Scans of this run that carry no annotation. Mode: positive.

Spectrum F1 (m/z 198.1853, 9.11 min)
```text
<81.0702, 307>
<82.0735, 43>
<83.0859, 646>
<86.0605, 84>
<93.0702, 164>
<95.0856, 234>
<96.0810, 43>
<96.0889, 47>
<97.0649, 71>
<97.1012, 419>
<100.0758, 223>
<107.0858, 258>
<109.1015, 97>
<111.0807, 167>
<114.0918, 153>
<115.9575, 45>
<115.9647, 66>
<121.1015, 202>
<123.1171, 59>
<124.0758, 144>
<125.0964, 75>
<128.1069, 50>
<133.9682, 163>
<134.1051, 71>
<135.1173, 87>
<137.1324, 44>
<138.0551, 66>
<138.0907, 70>
<138.1281, 68>
<151.9788, 55>
<152.1055, 45>
<163.1486, 808>
<180.1107, 58>
<180.1760, 82>
<181.1590, 406>
<198.1855, 999>
```

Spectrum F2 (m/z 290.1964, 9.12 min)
```text
<81.0701, 20>
<83.0493, 35>
<93.0699, 23>
<107.0855, 20>
<109.1013, 80>
<111.0441, 228>
<111.0805, 47>
<115.0390, 33>
<119.0856, 22>
<121.1012, 45>
<131.0856, 24>
<135.1169, 75>
<145.1013, 56>
<147.1170, 39>
<149.0962, 32>
<153.1275, 192>
<163.1119, 322>
<173.0962, 73>
<181.1224, 425>
<191.1068, 522>
<209.1174, 255>
<227.1281, 999>
<241.1436, 414>
<272.2372, 23>
```

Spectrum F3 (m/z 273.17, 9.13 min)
```text
<79.0545, 39>
<81.0701, 62>
<83.0494, 112>
<83.0858, 23>
<85.0650, 24>
<91.0542, 31>
<93.0700, 82>
<95.0856, 40>
<97.0649, 44>
<105.0701, 25>
<107.0858, 66>
<109.1014, 149>
<111.0442, 510>
<111.0805, 124>
<115.0392, 65>
<119.0857, 54>
<121.1013, 114>
<125.0600, 27>
<131.0856, 63>
<135.0805, 27>
<135.1169, 193>
<145.1014, 148>
<147.1171, 70>
<149.0963, 74>
<153.1276, 404>
<157.1016, 26>
<163.1120, 568>
<171.1170, 26>
<173.0964, 150>
<181.1225, 715>
<191.1069, 760>
<199.1120, 25>
<209.1175, 282>
<213.1276, 24>
<227.1281, 999>
<241.1436, 90>
```

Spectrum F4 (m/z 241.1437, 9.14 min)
```text
<79.0545, 97>
<81.0702, 213>
<83.0494, 289>
<83.0857, 67>
<85.0650, 66>
<91.0546, 77>
<93.0699, 209>
<95.0857, 276>
<97.0649, 124>
<99.0439, 69>
<107.0857, 237>
<109.1013, 326>
<111.0442, 832>
<111.0806, 265>
<115.0390, 69>
<119.0858, 129>
<121.0650, 68>
<121.1013, 343>
<125.0599, 81>
<131.0858, 131>
<135.0807, 81>
<135.1170, 444>
<145.1014, 261>
<147.1170, 127>
<149.0965, 179>
<153.1276, 652>
<163.0759, 93>
<163.1120, 952>
<173.0965, 167>
<181.1226, 999>
<191.1069, 677>
<191.1796, 113>
<200.2015, 65>
<209.1176, 302>
<223.1698, 87>
<227.1282, 614>
```

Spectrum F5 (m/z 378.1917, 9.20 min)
```text
<81.0702, 42>
<91.0543, 61>
<93.0700, 84>
<95.0493, 33>
<95.0857, 46>
<99.0441, 32>
<105.0701, 31>
<107.0495, 40>
<109.0286, 139>
<109.0650, 119>
<109.1014, 26>
<111.0441, 64>
<113.0596, 34>
<115.0394, 51>
<119.0857, 55>
<129.0185, 49>
<129.0913, 27>
<133.1013, 45>
<135.0443, 97>
<137.0599, 999>
<137.0962, 28>
<151.1118, 38>
<163.0757, 429>
<165.0914, 38>
<181.0862, 180>
<185.0821, 29>
<201.1124, 166>
<210.1495, 30>
<225.1121, 127>
<311.1642, 27>
<329.1427, 29>
<329.1751, 28>
<343.1915, 62>
<361.1644, 77>
<361.2028, 44>
<378.1923, 127>
```

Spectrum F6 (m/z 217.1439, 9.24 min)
```text
<79.0545, 75>
<81.0701, 54>
<83.0857, 179>
<93.0700, 70>
<97.1013, 708>
<107.0856, 302>
<111.0805, 27>
<125.0962, 999>
<135.0805, 243>
<153.0912, 188>
<157.1225, 84>
<171.1017, 38>
<185.1172, 34>
<203.1279, 494>
```

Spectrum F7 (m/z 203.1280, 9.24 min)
```text
<79.0545, 78>
<81.0702, 61>
<83.0858, 204>
<93.0701, 71>
<97.1013, 771>
<107.0857, 298>
<111.0806, 27>
<117.0699, 21>
<125.0963, 999>
<135.0806, 212>
<153.0912, 156>
<157.1226, 66>
<171.1018, 36>
<189.1123, 32>
<203.1277, 287>
```

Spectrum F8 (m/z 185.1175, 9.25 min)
```text
<79.0545, 214>
<81.0701, 142>
<83.0494, 40>
<83.0858, 408>
<84.9599, 47>
<91.0543, 30>
<93.0700, 103>
<97.1013, 999>
<107.0857, 343>
<111.0806, 40>
<117.0700, 23>
<125.0963, 494>
<135.0806, 78>
```

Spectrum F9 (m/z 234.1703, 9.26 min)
```text
<79.0544, 29>
<83.0858, 63>
<93.0700, 32>
<97.1013, 278>
<107.0857, 135>
<125.0963, 522>
<135.0806, 121>
<153.0913, 147>
<157.1227, 67>
<171.1019, 39>
<185.1173, 57>
<203.1280, 999>
<217.1436, 56>
```

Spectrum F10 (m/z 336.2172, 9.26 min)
```text
<93.0700, 29>
<105.0700, 21>
<119.0858, 27>
<131.0857, 36>
<133.1013, 37>
<145.1014, 170>
<159.1171, 159>
<163.1123, 24>
<191.1069, 104>
<201.1641, 195>
<205.1226, 77>
<219.1748, 46>
<247.1697, 999>
<304.2643, 21>
<318.2219, 31>
<319.1909, 25>
```

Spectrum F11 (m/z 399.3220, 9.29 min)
```text
<81.0701, 40>
<93.0702, 30>
<95.0493, 22>
<95.0857, 53>
<97.0762, 25>
<101.0601, 28>
<105.0701, 24>
<107.0854, 36>
<109.0648, 25>
<109.1014, 31>
<111.0441, 25>
<113.0710, 23>
<115.0868, 999>
<116.0708, 83>
<119.0857, 42>
<121.1012, 32>
<129.0550, 23>
<130.0862, 47>
<133.1020, 35>
<135.0810, 21>
<143.0855, 22>
<145.1015, 23>
<147.0808, 22>
<147.1161, 25>
<157.0997, 27>
<161.0965, 25>
<173.0955, 29>
<173.1331, 25>
<183.1171, 24>
<229.1230, 25>
<236.0772, 32>
<349.2855, 22>
<363.3011, 58>
<367.2967, 32>
<381.3117, 115>
<382.2951, 40>
```

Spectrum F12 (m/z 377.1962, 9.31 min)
```text
<81.0701, 152>
<93.0701, 142>
<95.0490, 134>
<95.0857, 153>
<107.0857, 195>
<109.1013, 143>
<119.0857, 190>
<131.0858, 143>
<133.1013, 150>
<149.0599, 273>
<157.1013, 142>
<171.1170, 156>
<173.0963, 171>
<201.0915, 142>
<215.1071, 144>
<225.0924, 131>
<225.1284, 153>
<227.1072, 133>
<229.0864, 999>
<239.1435, 193>
<241.1232, 153>
<243.1383, 297>
<257.1539, 242>
<267.1381, 339>
<271.0968, 163>
<281.1537, 211>
<285.1487, 638>
<299.1641, 242>
<303.1227, 184>
<303.1592, 201>
<309.1474, 133>
<317.1754, 208>
<327.1600, 210>
<345.1696, 266>
<359.1852, 169>
<377.1966, 412>
```

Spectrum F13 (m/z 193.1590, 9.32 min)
```text
<79.0545, 99>
<81.0701, 301>
<83.0494, 37>
<83.0857, 50>
<85.0650, 47>
<91.0543, 152>
<93.0700, 237>
<95.0856, 498>
<97.0649, 71>
<99.0805, 37>
<105.0701, 183>
<107.0857, 203>
<109.0649, 32>
<109.1013, 262>
<111.0806, 69>
<119.0494, 19>
<119.0857, 339>
<120.0525, 31>
<121.1013, 113>
<123.0806, 44>
<123.1168, 20>
<133.1013, 374>
<135.1169, 127>
<137.0963, 54>
<147.1170, 197>
<149.1327, 200>
<175.1484, 969>
<193.1588, 999>
```

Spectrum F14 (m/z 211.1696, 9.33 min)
```text
<79.0545, 99>
<81.0701, 505>
<83.0493, 34>
<83.0857, 346>
<85.0650, 73>
<91.0543, 149>
<93.0700, 216>
<95.0856, 999>
<97.0649, 150>
<97.1013, 254>
<99.0806, 41>
<105.0700, 154>
<107.0856, 151>
<109.0650, 33>
<109.1013, 586>
<111.0805, 100>
<111.1169, 44>
<115.0756, 22>
<119.0857, 321>
<121.1013, 87>
<123.0806, 67>
<123.1169, 50>
<125.0963, 24>
<133.1013, 337>
<135.1169, 92>
<137.0962, 104>
<147.1170, 161>
<149.1328, 129>
<151.1119, 36>
<151.1484, 143>
<175.1484, 641>
<193.1589, 240>
<211.1697, 151>
```

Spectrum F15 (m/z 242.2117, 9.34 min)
```text
<79.0545, 36>
<81.0701, 151>
<83.0857, 96>
<85.0650, 12>
<86.0601, 12>
<91.0543, 36>
<93.0700, 80>
<95.0856, 254>
<97.0649, 34>
<97.1013, 45>
<99.0806, 10>
<100.0758, 17>
<105.0700, 34>
<107.0857, 51>
<109.1013, 148>
<110.0968, 10>
<111.0806, 33>
<114.0913, 13>
<119.0857, 64>
<121.1014, 29>
<123.0806, 11>
<123.1169, 21>
<125.0965, 13>
<133.1014, 81>
<134.0963, 11>
<135.1167, 16>
<137.0965, 11>
<147.1170, 55>
<149.1326, 30>
<151.1483, 10>
<175.1484, 132>
<192.1745, 32>
<193.1588, 48>
<210.1856, 287>
<225.1852, 101>
<242.2118, 999>
```

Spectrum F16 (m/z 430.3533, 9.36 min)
```text
<85.0287, 142>
<99.0443, 999>
<353.2692, 24>
<430.3557, 432>
```

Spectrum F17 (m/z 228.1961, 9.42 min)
```text
<79.0545, 56>
<81.0702, 374>
<83.0858, 372>
<85.0650, 61>
<91.0544, 56>
<93.0701, 132>
<95.0857, 999>
<97.0649, 96>
<97.1013, 290>
<99.0805, 34>
<105.0701, 67>
<107.0857, 80>
<109.1014, 661>
<111.0807, 113>
<111.1169, 46>
<115.0754, 26>
<119.0857, 193>
<121.1014, 60>
<123.0806, 56>
<123.1170, 88>
<125.0963, 40>
<127.0752, 24>
<129.0911, 38>
<133.1013, 212>
<135.1170, 79>
<137.0963, 91>
<141.0911, 34>
<147.1170, 138>
<149.1328, 79>
<151.1118, 43>
<151.1484, 130>
<175.1484, 766>
<193.1589, 305>
<210.1857, 27>
<211.1696, 77>
<228.1961, 118>
```

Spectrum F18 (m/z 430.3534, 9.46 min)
```text
<81.0701, 22>
<85.0286, 26>
<95.0858, 21>
<97.1014, 33>
<99.0442, 999>
<107.0856, 27>
<109.1015, 22>
<125.0963, 54>
<133.0282, 22>
<135.0808, 21>
<153.0549, 22>
<189.1126, 27>
<203.1277, 42>
<259.1543, 105>
<371.2801, 25>
<430.3546, 431>
```

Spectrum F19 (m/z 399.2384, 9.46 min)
```text
<79.0545, 87>
<81.0702, 170>
<83.0494, 39>
<83.0858, 212>
<85.0650, 54>
<91.0543, 83>
<93.0701, 111>
<95.0491, 32>
<95.0857, 110>
<97.1013, 673>
<105.0702, 37>
<107.0857, 243>
<109.0651, 29>
<109.1014, 999>
<111.0806, 67>
<117.0700, 32>
<119.0858, 133>
<121.1014, 48>
<125.0963, 833>
<133.1014, 36>
<135.0807, 102>
<137.0962, 84>
<143.1070, 48>
<145.1009, 31>
<149.0965, 29>
<153.0911, 71>
<155.1069, 97>
<157.1017, 27>
<171.1021, 143>
<173.1177, 231>
<189.1125, 574>
<227.1281, 732>
<296.3312, 50>
<298.0461, 43>
<327.1393, 37>
<399.2384, 735>
```

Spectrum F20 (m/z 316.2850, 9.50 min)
```text
<81.0702, 999>
<83.0858, 746>
<85.1013, 222>
<91.0545, 133>
<93.0700, 254>
<95.0857, 977>
<97.1013, 784>
<105.0701, 161>
<107.0857, 291>
<109.1014, 672>
<111.1170, 355>
<119.0858, 223>
<121.1014, 301>
<123.1170, 396>
<133.1014, 390>
<135.1168, 220>
<137.0963, 144>
<137.1327, 222>
<141.1276, 319>
<142.1593, 165>
<147.1170, 334>
<149.1327, 207>
<151.1120, 165>
<155.1433, 311>
<161.1328, 270>
<163.1483, 175>
<165.1277, 135>
<175.1483, 212>
<179.1434, 154>
<189.1642, 132>
<245.2267, 729>
<263.2372, 659>
<280.2636, 212>
<281.2476, 232>
<298.2495, 651>
<299.2577, 361>
```

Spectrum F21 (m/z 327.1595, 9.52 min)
```text
<81.0702, 46>
<93.0701, 43>
<95.0856, 40>
<98.9842, 71>
<105.0701, 44>
<107.0856, 29>
<109.0286, 149>
<109.0650, 29>
<109.1013, 39>
<111.0442, 33>
<119.0857, 77>
<121.1014, 40>
<125.0599, 28>
<133.0647, 26>
<133.1013, 94>
<137.0600, 29>
<143.0857, 26>
<145.1014, 39>
<147.0807, 999>
<157.1014, 128>
<161.0600, 76>
<171.1171, 48>
<175.1125, 32>
<185.0964, 229>
<186.1042, 266>
<189.0549, 125>
<199.1120, 64>
<203.1061, 31>
<207.0659, 39>
<217.1229, 30>
<227.1071, 34>
<263.1469, 33>
<281.1545, 73>
<291.1587, 117>
<309.1484, 143>
<327.1590, 76>
```

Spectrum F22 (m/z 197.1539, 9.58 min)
```text
<79.0544, 8>
<81.0702, 40>
<83.0494, 31>
<83.0858, 46>
<85.0286, 5>
<85.0650, 8>
<93.0700, 6>
<95.0494, 5>
<95.0857, 122>
<97.1014, 50>
<99.0806, 5>
<109.0650, 45>
<109.1014, 50>
<113.0600, 6>
<119.0857, 7>
<123.0806, 145>
<123.1168, 7>
<126.0677, 18>
<127.0755, 101>
<137.0601, 5>
<137.0963, 12>
<137.1327, 7>
<141.0912, 47>
<151.1484, 55>
<179.1068, 8>
<179.1429, 8>
<197.1539, 999>
```

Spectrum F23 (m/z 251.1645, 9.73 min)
```text
<79.0546, 42>
<81.0702, 64>
<85.0650, 48>
<93.0700, 59>
<95.0857, 75>
<105.0699, 44>
<107.0856, 81>
<109.1013, 59>
<119.0858, 53>
<121.0646, 36>
<121.1015, 72>
<131.0859, 68>
<133.1011, 62>
<135.0805, 65>
<135.1169, 47>
<139.0392, 119>
<145.1014, 76>
<149.0422, 51>
<149.0965, 47>
<159.1171, 77>
<161.1324, 34>
<163.0574, 68>
<163.1123, 38>
<173.1324, 83>
<177.0744, 70>
<177.0922, 50>
<177.1277, 75>
<191.1077, 53>
<191.1433, 105>
<195.1019, 689>
<205.1592, 87>
<209.1161, 33>
<219.1384, 125>
<233.1544, 97>
<233.1892, 33>
<251.1659, 999>
```

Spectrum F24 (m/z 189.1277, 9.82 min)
```text
<105.0701, 28>
<119.0857, 40>
<131.0856, 16>
<133.1013, 31>
<141.0699, 17>
<143.0857, 43>
<145.1014, 135>
<147.0807, 39>
<147.1170, 48>
<156.0936, 327>
<159.1171, 176>
<161.1328, 16>
<171.1171, 765>
<174.1042, 51>
<189.1276, 999>
```

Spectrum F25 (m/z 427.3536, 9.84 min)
```text
<81.0702, 221>
<83.0493, 81>
<91.0543, 85>
<93.0697, 138>
<95.0493, 116>
<95.0856, 256>
<97.0650, 86>
<105.0701, 151>
<107.0857, 179>
<109.0648, 102>
<109.1016, 198>
<115.0868, 999>
<119.0860, 165>
<121.1016, 150>
<130.0866, 205>
<131.0857, 101>
<133.1017, 131>
<135.0806, 98>
<135.1167, 89>
<143.0859, 95>
<145.1015, 105>
<147.1168, 101>
<149.0969, 95>
<157.1011, 120>
<159.1173, 88>
<161.0966, 110>
<169.1018, 87>
<171.1171, 97>
<173.0964, 88>
<183.1177, 87>
<187.1120, 98>
<197.1326, 81>
<254.2482, 227>
<395.3253, 150>
<409.3411, 156>
<410.3255, 86>
```

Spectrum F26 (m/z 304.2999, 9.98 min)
```text
<91.0543, 470>
<212.2375, 271>
<304.2997, 999>
```

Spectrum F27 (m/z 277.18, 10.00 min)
```text
<81.0701, 122>
<83.0857, 28>
<89.0599, 57>
<93.0700, 35>
<95.0856, 51>
<107.0857, 37>
<109.0649, 69>
<111.0442, 125>
<119.0857, 32>
<121.1013, 47>
<125.0598, 34>
<133.1013, 38>
<135.0805, 27>
<135.1169, 49>
<137.0599, 999>
<147.0442, 284>
<147.1170, 54>
<149.0964, 44>
<157.1015, 28>
<161.0963, 68>
<163.1120, 34>
<165.0549, 360>
<175.0580, 35>
<175.1120, 60>
<189.0737, 62>
<203.0890, 49>
<203.1071, 85>
<203.1797, 59>
<213.1640, 37>
<217.1049, 28>
<221.1177, 171>
<231.1747, 76>
<245.1540, 37>
<249.1852, 43>
<259.1696, 31>
<277.1834, 69>
```

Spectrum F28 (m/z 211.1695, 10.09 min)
```text
<79.0544, 47>
<81.0701, 315>
<83.0494, 40>
<83.0858, 287>
<85.0650, 106>
<85.1014, 154>
<93.0700, 36>
<95.0493, 94>
<95.0856, 880>
<97.0651, 22>
<97.1013, 229>
<99.0442, 21>
<99.0806, 50>
<107.0855, 25>
<109.0650, 266>
<109.1013, 820>
<111.1170, 58>
<113.0598, 102>
<113.0962, 21>
<119.0856, 25>
<123.0806, 438>
<123.1169, 340>
<125.0599, 75>
<127.0755, 481>
<129.0910, 21>
<137.0963, 157>
<137.1327, 45>
<140.0834, 33>
<141.0911, 179>
<151.1121, 33>
<151.1483, 27>
<154.0989, 31>
<155.1067, 68>
<165.1641, 361>
<193.1586, 28>
<211.1695, 999>
```

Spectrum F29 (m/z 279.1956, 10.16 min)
```text
<81.0702, 148>
<93.0701, 97>
<95.0856, 138>
<105.0700, 94>
<107.0856, 145>
<109.1013, 99>
<119.0856, 134>
<121.0650, 111>
<121.1014, 142>
<131.0857, 108>
<133.1013, 101>
<135.0807, 104>
<135.1170, 117>
<145.1014, 258>
<147.1170, 89>
<149.0236, 265>
<149.0965, 97>
<159.1171, 169>
<163.1119, 365>
<173.0964, 79>
<173.1329, 70>
<187.1123, 92>
<187.1482, 136>
<189.1278, 70>
<191.1064, 125>
<193.1226, 100>
<201.1640, 140>
<205.1228, 90>
<205.1589, 79>
<215.1436, 69>
<219.1396, 71>
<219.1747, 319>
<229.1591, 157>
<247.1696, 491>
<261.1852, 125>
<279.1996, 999>
```

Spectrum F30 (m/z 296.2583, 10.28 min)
```text
<79.0545, 162>
<81.0701, 517>
<83.0494, 66>
<83.0857, 292>
<93.0700, 324>
<95.0856, 544>
<97.0649, 105>
<97.1013, 126>
<107.0856, 330>
<109.1013, 363>
<111.0805, 77>
<119.0856, 74>
<121.1013, 374>
<123.1169, 175>
<131.0856, 91>
<133.1013, 76>
<135.0806, 94>
<135.1169, 437>
<137.1326, 124>
<141.1274, 121>
<147.1170, 62>
<149.0963, 91>
<149.1327, 150>
<151.1483, 78>
<153.0916, 75>
<153.1276, 706>
<161.1327, 72>
<163.1120, 71>
<163.1483, 80>
<170.1177, 94>
<173.1328, 76>
<233.2266, 190>
<243.2110, 210>
<251.2371, 114>
<261.2214, 364>
<279.2318, 999>
```

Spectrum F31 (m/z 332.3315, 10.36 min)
```text
<91.0543, 435>
<240.2688, 261>
<332.3312, 999>
```

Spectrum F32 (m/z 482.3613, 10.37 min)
```text
<86.0966, 103>
<104.1071, 999>
<125.0000, 60>
<184.0736, 139>
<482.3606, 192>
```

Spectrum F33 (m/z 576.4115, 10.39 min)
```text
<81.0701, 57>
<83.0494, 50>
<87.0444, 135>
<89.0599, 999>
<91.0576, 51>
<93.0700, 101>
<95.0857, 68>
<105.0701, 54>
<107.0856, 78>
<109.1015, 48>
<119.0858, 83>
<121.0649, 306>
<121.1012, 66>
<131.0706, 48>
<133.0862, 680>
<135.0807, 68>
<145.1018, 44>
<147.0807, 175>
<149.0968, 79>
<159.1174, 49>
<163.1118, 55>
<165.0913, 252>
<175.0970, 47>
<177.1125, 176>
<191.1068, 46>
<193.1232, 44>
<209.1172, 98>
<233.1906, 320>
<235.1332, 43>
<270.3157, 47>
<277.2163, 492>
<321.2428, 82>
<447.2593, 115>
<447.3484, 48>
<559.3858, 234>
<576.4127, 138>
```

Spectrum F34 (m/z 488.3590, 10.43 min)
```text
<81.0701, 105>
<87.0442, 92>
<89.0599, 999>
<91.0544, 99>
<93.0701, 186>
<95.0492, 91>
<95.0858, 134>
<97.0650, 78>
<105.0701, 77>
<107.0858, 147>
<109.1014, 138>
<119.0857, 131>
<121.0649, 702>
<121.1014, 83>
<123.0807, 70>
<125.0964, 68>
<131.0860, 104>
<133.0861, 711>
<133.1008, 130>
<135.0806, 72>
<145.1016, 108>
<147.0809, 207>
<149.0967, 127>
<159.1171, 113>
<165.0914, 532>
<177.1126, 226>
<185.1326, 71>
<191.1073, 112>
<209.1174, 241>
<233.1904, 260>
<277.2167, 460>
<359.2067, 776>
<401.1299, 68>
<447.3481, 100>
<470.3857, 126>
<471.3326, 429>
```

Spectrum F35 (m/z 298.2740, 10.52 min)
```text
<81.0701, 900>
<83.0858, 508>
<85.1014, 252>
<93.0701, 185>
<95.0856, 999>
<97.1013, 537>
<105.0699, 114>
<107.0857, 169>
<109.1013, 552>
<111.0808, 112>
<111.1169, 241>
<119.0858, 152>
<121.1013, 229>
<123.1170, 326>
<125.1322, 103>
<133.1014, 217>
<135.1170, 144>
<137.0963, 91>
<137.1327, 240>
<147.1169, 176>
<149.1329, 177>
<151.1119, 108>
<151.1486, 122>
<155.1433, 644>
<161.1324, 156>
<163.1482, 149>
<165.1647, 92>
<175.1482, 124>
<179.1436, 91>
<179.1799, 103>
<235.2429, 104>
<245.2266, 666>
<253.2524, 135>
<263.2370, 715>
<280.2631, 283>
<281.2477, 252>
```

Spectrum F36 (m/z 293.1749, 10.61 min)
```text
<101.0598, 985>
<129.0547, 999>
<163.0578, 30>
<177.0734, 23>
<191.1066, 222>
<204.1148, 26>
<233.1539, 989>
<261.1487, 939>
```

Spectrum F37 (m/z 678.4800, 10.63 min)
```text
<85.1014, 207>
<87.0442, 234>
<89.0599, 999>
<91.0543, 21>
<93.0699, 22>
<107.0705, 21>
<107.0854, 21>
<119.0856, 24>
<121.0649, 186>
<131.0705, 98>
<133.0861, 759>
<135.0805, 56>
<147.0806, 121>
<149.0964, 82>
<163.1120, 52>
<165.0912, 103>
<167.1067, 23>
<175.0968, 48>
<177.1127, 191>
<191.1066, 35>
<193.1222, 33>
<209.1171, 45>
<211.1325, 27>
<221.1375, 33>
<235.1327, 28>
<247.2059, 269>
<255.1590, 21>
<273.2217, 37>
<291.2319, 349>
<317.2482, 25>
<335.2588, 63>
<447.3468, 46>
<535.3117, 23>
<661.4541, 61>
<678.4735, 37>
```

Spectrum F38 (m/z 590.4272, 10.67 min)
```text
<85.1014, 206>
<87.0442, 148>
<89.0599, 999>
<91.0543, 29>
<93.0700, 44>
<107.0857, 24>
<109.1013, 22>
<119.0492, 22>
<119.0858, 34>
<121.0649, 284>
<131.0705, 58>
<133.0861, 728>
<135.0805, 60>
<145.1013, 22>
<147.0805, 139>
<149.0963, 97>
<163.1120, 55>
<165.0913, 198>
<175.0968, 30>
<177.1125, 216>
<191.1071, 42>
<193.1229, 27>
<209.1173, 68>
<211.1329, 20>
<221.1380, 32>
<235.1323, 26>
<247.2059, 249>
<255.1603, 27>
<273.2208, 34>
<291.2318, 400>
<335.2586, 74>
<359.2057, 20>
<447.2591, 92>
<447.3480, 44>
<573.4010, 125>
<590.4248, 37>
```

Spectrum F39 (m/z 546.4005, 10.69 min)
```text
<85.1014, 206>
<87.0442, 93>
<89.0599, 999>
<91.0543, 29>
<93.0699, 65>
<95.0856, 23>
<105.0702, 22>
<107.0855, 25>
<119.0494, 25>
<119.0856, 37>
<121.0650, 424>
<131.0705, 28>
<133.0861, 747>
<135.0804, 76>
<147.0806, 135>
<149.0964, 102>
<163.1119, 61>
<165.0913, 278>
<167.1070, 24>
<177.1125, 199>
<191.1071, 47>
<193.1224, 25>
<209.1174, 136>
<211.1327, 30>
<221.1381, 25>
<235.1322, 22>
<247.2059, 262>
<253.1431, 21>
<273.2213, 24>
<291.2319, 402>
<315.1803, 39>
<335.2582, 91>
<359.2086, 27>
<403.2330, 196>
<447.3475, 39>
<529.3744, 194>
```

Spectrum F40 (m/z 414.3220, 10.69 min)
```text
<85.1014, 219>
<89.0598, 516>
<91.0543, 24>
<93.0700, 94>
<121.0649, 793>
<133.0861, 279>
<147.0806, 66>
<165.0912, 490>
<177.1125, 70>
<183.1018, 48>
<209.1174, 128>
<227.1280, 30>
<247.2058, 63>
<271.1541, 999>
<291.2317, 53>
<396.3635, 22>
<397.2953, 62>
<414.3175, 55>
```

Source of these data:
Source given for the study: environmental samples
Instrument: Q Exactive
Study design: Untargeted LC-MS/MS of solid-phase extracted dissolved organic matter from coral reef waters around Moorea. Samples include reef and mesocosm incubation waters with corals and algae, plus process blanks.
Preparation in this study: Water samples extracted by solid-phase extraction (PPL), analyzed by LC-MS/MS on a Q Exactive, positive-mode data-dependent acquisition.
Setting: coral reef, Moorea
Extract: solid-phase extraction (PPL)
Material: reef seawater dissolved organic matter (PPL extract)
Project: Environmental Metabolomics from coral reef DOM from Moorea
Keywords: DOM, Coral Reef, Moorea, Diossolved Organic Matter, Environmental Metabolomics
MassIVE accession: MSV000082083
